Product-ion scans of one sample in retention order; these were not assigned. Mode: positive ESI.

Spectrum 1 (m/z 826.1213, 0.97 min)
188.0695 = 24,
205.0959 = 13,
622.0289 = 100,
623.0325 = 15

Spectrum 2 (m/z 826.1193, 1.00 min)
188.0697 = 24,
189.0727 = 3,
205.0958 = 14,
622.0289 = 100,
623.0319 = 15

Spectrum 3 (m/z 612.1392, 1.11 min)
142.0161 = 5,
160.0281 = 5,
178.0380 = 3,
186.0246 = 19,
204.0357 = 30,
222.0464 = 40,
230.0157 = 3,
248.0245 = 13,
266.0352 = 21,
284.0474 = 4,
333.0614 = 10,
333.0971 = 14,
351.0695 = 3,
377.0867 = 9,
379.0651 = 8,
421.0769 = 100,
422.0789 = 16,
423.0753 = 9,
439.0889 = 3

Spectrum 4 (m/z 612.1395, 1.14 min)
142.0169 = 5,
160.0273 = 4,
178.0388 = 3,
186.0251 = 14,
204.0354 = 30,
222.0457 = 35,
224.0421 = 3,
230.0137 = 3,
240.0550 = 3,
248.0251 = 16,
266.0357 = 21,
284.0453 = 4,
333.0602 = 9,
333.0962 = 15,
335.0587 = 4,
351.0714 = 4,
377.0878 = 10,
379.0656 = 7,
421.0770 = 100,
422.0802 = 17,
423.0742 = 9,
439.0888 = 3

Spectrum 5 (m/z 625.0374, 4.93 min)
475.9949 = 3,
477.9892 = 4,
540.0058 = 12,
558.0173 = 4,
622.0293 = 100,
623.0323 = 17

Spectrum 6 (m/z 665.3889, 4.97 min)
258.1071 = 6,
540.0013 = 11,
621.9318 = 5,
622.0315 = 100,
623.0281 = 17

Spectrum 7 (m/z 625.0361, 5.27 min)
477.9884 = 4,
540.0051 = 10,
558.0157 = 4,
622.0291 = 100,
623.0322 = 18

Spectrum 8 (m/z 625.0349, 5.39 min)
477.9878 = 4,
540.0056 = 11,
558.0163 = 4,
622.0290 = 100,
623.0324 = 18

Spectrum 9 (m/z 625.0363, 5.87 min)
477.9878 = 4,
540.0054 = 11,
558.0165 = 4,
622.0287 = 100,
623.0318 = 18

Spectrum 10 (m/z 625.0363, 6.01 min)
477.9878 = 4,
540.0052 = 11,
558.0157 = 4,
622.0287 = 100,
623.0314 = 17

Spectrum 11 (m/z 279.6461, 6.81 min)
86.0974 = 14,
104.1054 = 48,
112.9899 = 14,
124.9977 = 49,
130.9988 = 20,
136.9295 = 23,
139.0298 = 19,
148.0343 = 9,
149.0127 = 21,
154.9415 = 42,
162.9471 = 18,
163.0146 = 10,
167.0222 = 9,
172.9522 = 21,
180.9579 = 23,
184.0716 = 100,
185.0800 = 12,
186.0770 = 10,
190.9634 = 16,
198.9642 = 23,
210.9717 = 8,
216.9754 = 38,
228.9783 = 29

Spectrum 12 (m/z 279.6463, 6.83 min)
104.1060 = 46,
112.9898 = 41,
124.9986 = 36,
136.9300 = 32,
148.0362 = 13,
149.0107 = 19,
162.9485 = 33,
172.9522 = 22,
180.9579 = 56,
184.0708 = 100,
190.9662 = 19,
198.9672 = 34,
216.9780 = 38,
258.0406 = 12

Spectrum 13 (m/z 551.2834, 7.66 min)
184.0677 = 4,
215.0143 = 25,
337.2049 = 4,
337.2727 = 43,
338.2772 = 12,
551.2811 = 100

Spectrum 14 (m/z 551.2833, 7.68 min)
184.0716 = 7,
215.0146 = 20,
337.2295 = 4,
337.2715 = 25,
338.2759 = 8,
492.2555 = 4,
551.2820 = 100

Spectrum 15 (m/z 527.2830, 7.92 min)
215.0155 = 17,
313.2720 = 58,
314.2761 = 11,
353.2479 = 5,
527.2832 = 100

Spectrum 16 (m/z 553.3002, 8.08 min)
215.0152 = 15,
339.2890 = 36,
340.2958 = 11,
341.2998 = 4,
553.2975 = 100

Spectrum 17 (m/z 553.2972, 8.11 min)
109.0997 = 3,
131.0008 = 12,
149.0110 = 18,
167.0201 = 5,
197.1178 = 28,
206.1239 = 28,
215.0149 = 4,
223.0469 = 5,
243.1444 = 8,
245.2253 = 3,
263.2361 = 12,
319.1944 = 15,
337.2036 = 62,
337.2737 = 5,
338.2079 = 15,
339.2874 = 8,
340.2913 = 6,
355.2154 = 9,
356.2241 = 3,
374.2575 = 100,
374.7606 = 40,
375.2600 = 14,
393.2281 = 6,
553.2963 = 25

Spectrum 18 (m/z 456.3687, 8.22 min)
70.0678 = 5,
116.0711 = 6,
190.1070 = 13,
341.3055 = 100,
342.3089 = 42,
369.3041 = 6,
453.3191 = 40,
454.3195 = 21,
456.3635 = 15

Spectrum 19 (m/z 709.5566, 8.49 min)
184.0705 = 7,
353.2656 = 100,
354.2674 = 19,
355.2763 = 8,
363.7697 = 5,
379.2823 = 78,
380.2856 = 20,
381.2860 = 4

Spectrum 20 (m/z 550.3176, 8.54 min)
213.0396 = 6,
214.0496 = 11,
313.2707 = 16,
337.2715 = 6,
341.3055 = 9,
409.2606 = 7,
550.3165 = 100

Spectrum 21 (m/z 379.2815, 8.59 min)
131.0034 = 7,
149.0137 = 8,
223.0473 = 7,
321.2062 = 5,
339.2187 = 37,
340.2219 = 23,
343.2102 = 5,
357.2295 = 13,
358.2383 = 6,
379.2807 = 100

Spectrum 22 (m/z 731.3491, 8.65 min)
109.1030 = 7,
171.0277 = 14,
184.0721 = 70,
185.0780 = 3,
189.0367 = 7,
213.0368 = 10,
257.0228 = 3,
267.0115 = 11,
267.2690 = 11,
341.3047 = 33,
342.3095 = 10,
347.2869 = 3,
376.2762 = 5,
379.2815 = 100,
380.2830 = 14,
383.3170 = 20,
384.3129 = 5,
409.2923 = 11,
410.2952 = 4,
421.2899 = 5,
437.2889 = 46,
438.2909 = 16,
439.2999 = 4,
455.2993 = 4,
456.3016 = 3,
463.3036 = 6,
477.2812 = 3,
497.3111 = 7,
557.3336 = 17,
558.3358 = 3,
729.3320 = 13,
731.3453 = 5

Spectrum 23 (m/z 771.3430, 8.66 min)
150.9995 = 18,
184.0725 = 100,
185.0818 = 3,
257.0261 = 5,
341.3039 = 7,
342.3107 = 4,
347.2906 = 5,
437.2922 = 12,
459.2702 = 19,
460.2714 = 3,
463.3047 = 25,
464.3083 = 7,
465.3051 = 3,
477.2811 = 15,
478.2853 = 5,
519.2922 = 13,
520.3012 = 4,
537.3063 = 11,
579.3140 = 13,
580.3211 = 4,
771.3412 = 37

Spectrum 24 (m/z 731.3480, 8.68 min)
184.0723 = 100,
215.0115 = 4,
250.2574 = 4,
267.0095 = 5,
267.2650 = 10,
341.3031 = 23,
342.2880 = 4,
379.2809 = 8,
383.3169 = 16,
409.2881 = 6,
437.2900 = 22,
438.2911 = 10,
455.2977 = 6,
463.3057 = 8,
477.2844 = 7,
557.3282 = 8,
558.3410 = 7,
729.3340 = 29

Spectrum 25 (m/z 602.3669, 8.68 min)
309.2793 = 14,
310.2808 = 6,
602.3624 = 100

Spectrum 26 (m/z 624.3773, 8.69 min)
477.9880 = 4,
540.0052 = 10,
558.0162 = 4,
622.0284 = 100

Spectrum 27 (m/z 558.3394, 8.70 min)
309.2797 = 16,
310.2829 = 6,
341.3038 = 11,
558.3358 = 100

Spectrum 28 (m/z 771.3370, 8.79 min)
151.0003 = 4,
184.0720 = 100,
185.0754 = 4,
257.0258 = 5,
347.2921 = 5,
437.2868 = 7,
459.2688 = 6,
477.2816 = 10,
478.2857 = 4,
519.2919 = 4,
537.3007 = 5,
579.3168 = 7,
771.3427 = 52

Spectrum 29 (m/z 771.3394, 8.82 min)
150.9977 = 8,
184.0721 = 80,
185.0744 = 5,
257.0243 = 5,
341.3038 = 7,
347.2903 = 6,
395.2770 = 100,
396.2798 = 58,
397.2872 = 10,
399.2093 = 4,
437.2903 = 6,
459.2711 = 9,
463.2988 = 5,
477.2816 = 13,
519.2938 = 3,
537.3065 = 9,
579.3135 = 9,
683.3295 = 4,
771.3422 = 54

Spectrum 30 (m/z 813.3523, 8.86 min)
150.9999 = 71,
152.0009 = 3,
184.0723 = 29,
207.9975 = 4,
213.0401 = 3,
257.0243 = 26,
258.0272 = 4,
267.2657 = 7,
341.3060 = 12,
342.3091 = 5,
347.2896 = 15,
348.2987 = 3,
363.2876 = 3,
383.3133 = 16,
384.3189 = 5,
409.2922 = 10,
410.3026 = 4,
437.2886 = 42,
438.2903 = 13,
455.2996 = 3,
459.2704 = 57,
460.2764 = 15,
475.3103 = 3,
477.2833 = 64,
478.2876 = 13,
479.2894 = 3,
519.2924 = 47,
520.2961 = 15,
547.0874 = 4,
557.3337 = 5,
579.3148 = 91,
580.3179 = 28,
581.3190 = 4,
629.5504 = 15,
630.5536 = 5,
813.3531 = 100

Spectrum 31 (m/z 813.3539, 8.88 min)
133.0862 = 5,
150.9999 = 87,
152.0065 = 9,
184.0731 = 83,
185.0721 = 4,
207.9983 = 20,
249.2578 = 5,
257.0268 = 28,
267.2666 = 17,
309.2763 = 20,
341.3069 = 26,
342.3051 = 7,
347.2935 = 17,
348.2912 = 4,
376.2886 = 4,
383.3161 = 20,
393.2981 = 6,
411.3157 = 5,
437.2881 = 43,
438.2881 = 12,
459.2718 = 62,
460.2733 = 19,
461.2843 = 4,
477.2834 = 64,
478.2834 = 19,
497.3104 = 5,
519.2910 = 45,
520.2953 = 14,
579.3140 = 84,
580.3172 = 36,
581.3268 = 5,
629.5529 = 37,
630.5568 = 15,
809.6501 = 5,
810.5964 = 5,
813.3511 = 100

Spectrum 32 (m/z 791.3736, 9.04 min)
171.0278 = 20,
184.0724 = 100,
185.0746 = 9,
189.0390 = 7,
203.0538 = 12,
213.0366 = 19,
231.0473 = 7,
257.0300 = 7,
267.0124 = 20,
267.2672 = 18,
285.0233 = 15,
289.0559 = 8,
317.0526 = 6,
327.0324 = 6,
341.3038 = 40,
342.3079 = 11,
345.0443 = 6,
383.3156 = 25,
384.3216 = 6,
387.0547 = 6,
409.2934 = 8,
427.3050 = 30,
428.3076 = 8,
437.2887 = 54,
438.2926 = 16,
455.2987 = 10,
469.3148 = 36,
470.3189 = 10,
497.3124 = 14,
515.3218 = 45,
516.3232 = 14,
557.3308 = 20,
558.3344 = 8,
603.5339 = 27,
604.5380 = 16,
605.5487 = 9

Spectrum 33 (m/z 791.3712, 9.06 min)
95.0850 = 5,
129.0169 = 5,
171.0273 = 14,
184.0725 = 100,
185.0766 = 8,
189.0385 = 6,
203.0530 = 9,
213.0378 = 20,
231.0490 = 5,
245.0647 = 5,
257.0281 = 6,
267.0114 = 16,
267.2662 = 13,
285.0226 = 9,
289.0536 = 5,
299.0406 = 7,
327.0323 = 5,
341.3036 = 33,
342.3100 = 8,
383.3155 = 18,
387.0522 = 5,
409.2937 = 8,
427.3066 = 24,
437.2897 = 47,
438.2942 = 12,
455.2985 = 7,
469.3175 = 27,
470.3198 = 6,
497.3108 = 8,
515.3220 = 34,
516.3257 = 9,
557.3323 = 15,
558.3343 = 5,
603.5350 = 19,
604.5375 = 12,
605.5499 = 9

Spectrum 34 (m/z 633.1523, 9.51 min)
73.0479 = 2,
149.0452 = 2,
223.0629 = 8,
224.0639 = 2,
225.0590 = 4,
226.0416 = 1,
227.0451 = 2,
283.0544 = 1,
285.0025 = 3,
286.0097 = 2,
287.0071 = 4,
299.0568 = 3,
300.0639 = 6,
301.0616 = 3,
355.0705 = 6,
356.0685 = 6,
357.0674 = 14,
358.0665 = 4,
359.0265 = 3,
360.0301 = 2,
361.0252 = 5,
371.0995 = 3,
372.0995 = 1,
373.0966 = 4,
375.0746 = 1,
431.0814 = 2,
633.1486 = 100

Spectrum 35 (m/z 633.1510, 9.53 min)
73.0466 = 2,
91.0573 = 1,
117.0551 = 2,
167.0561 = 3,
213.0366 = 2,
223.0642 = 10,
224.0633 = 2,
225.0589 = 6,
226.0394 = 2,
226.0600 = 3,
227.0395 = 3,
282.0570 = 2,
283.0500 = 2,
285.0077 = 3,
286.0094 = 3,
287.0030 = 6,
288.0118 = 1,
299.0606 = 8,
300.0598 = 6,
301.0547 = 5,
302.0586 = 3,
303.0190 = 2,
355.0697 = 7,
356.0716 = 10,
357.0672 = 15,
358.0674 = 3,
359.0347 = 3,
360.0261 = 4,
361.0304 = 7,
362.0311 = 2,
371.0986 = 3,
372.0995 = 3,
373.0965 = 3,
383.3149 = 8,
431.0949 = 2,
633.1505 = 100

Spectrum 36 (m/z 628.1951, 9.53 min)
73.0466 = 10,
91.0580 = 3,
149.0429 = 8,
167.0558 = 10,
223.0626 = 61,
224.0635 = 13,
225.0413 = 21,
226.0423 = 5,
227.0426 = 6,
266.9975 = 8,
281.0487 = 11,
282.0510 = 5,
285.0082 = 32,
286.0093 = 12,
287.0067 = 6,
297.0740 = 3,
299.0603 = 55,
300.0633 = 15,
301.0586 = 6,
303.0122 = 3,
341.0150 = 4,
355.0689 = 100,
356.0720 = 30,
357.0666 = 24,
358.0707 = 4,
359.0296 = 27,
360.0302 = 6,
361.0246 = 6,
371.1009 = 19,
372.1040 = 8,
373.0863 = 5,
374.0853 = 3,
429.0888 = 8,
430.0857 = 4,
445.1183 = 6,
625.0333 = 5

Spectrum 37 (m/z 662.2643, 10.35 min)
127.1131 = 5,
327.2532 = 24,
328.2537 = 8,
349.2351 = 18,
350.2409 = 3,
493.3503 = 100,
494.3513 = 33,
495.3514 = 7,
522.4587 = 3

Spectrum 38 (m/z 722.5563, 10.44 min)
95.0816 = 2,
184.0722 = 4,
579.5352 = 10,
580.5389 = 6,
601.5261 = 3,
603.5395 = 7,
605.5530 = 4,
625.5126 = 8,
626.5178 = 3,
719.4523 = 3,
722.5550 = 100

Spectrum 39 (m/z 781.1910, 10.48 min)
86.0964 = 4,
146.9816 = 8,
167.0541 = 4,
184.0722 = 100,
185.0738 = 3,
223.0637 = 6,
224.0605 = 3,
225.0413 = 3,
285.0119 = 6,
297.0774 = 3,
299.0587 = 7,
300.0598 = 7,
301.0599 = 6,
355.0694 = 8,
356.0711 = 13,
357.0716 = 13,
359.0284 = 3,
360.0334 = 5,
361.0242 = 6,
371.1014 = 4,
373.1034 = 4,
374.1007 = 4,
599.5104 = 6,
723.4951 = 7,
781.1891 = 98

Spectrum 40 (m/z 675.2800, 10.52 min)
127.1134 = 4,
184.0715 = 7,
327.2510 = 8,
341.2686 = 15,
355.2838 = 4,
363.2478 = 9,
505.3835 = 4,
507.3667 = 100,
508.3706 = 37,
509.3690 = 9,
575.4974 = 3

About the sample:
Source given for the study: food metagenome
MS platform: maXis
Method: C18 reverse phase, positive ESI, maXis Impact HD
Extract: ethanol-water
Material: food
Project: GFOP - Food - Plate1-26;28
Keywords: Food, Global FoodOmics, GFOP, Beverage
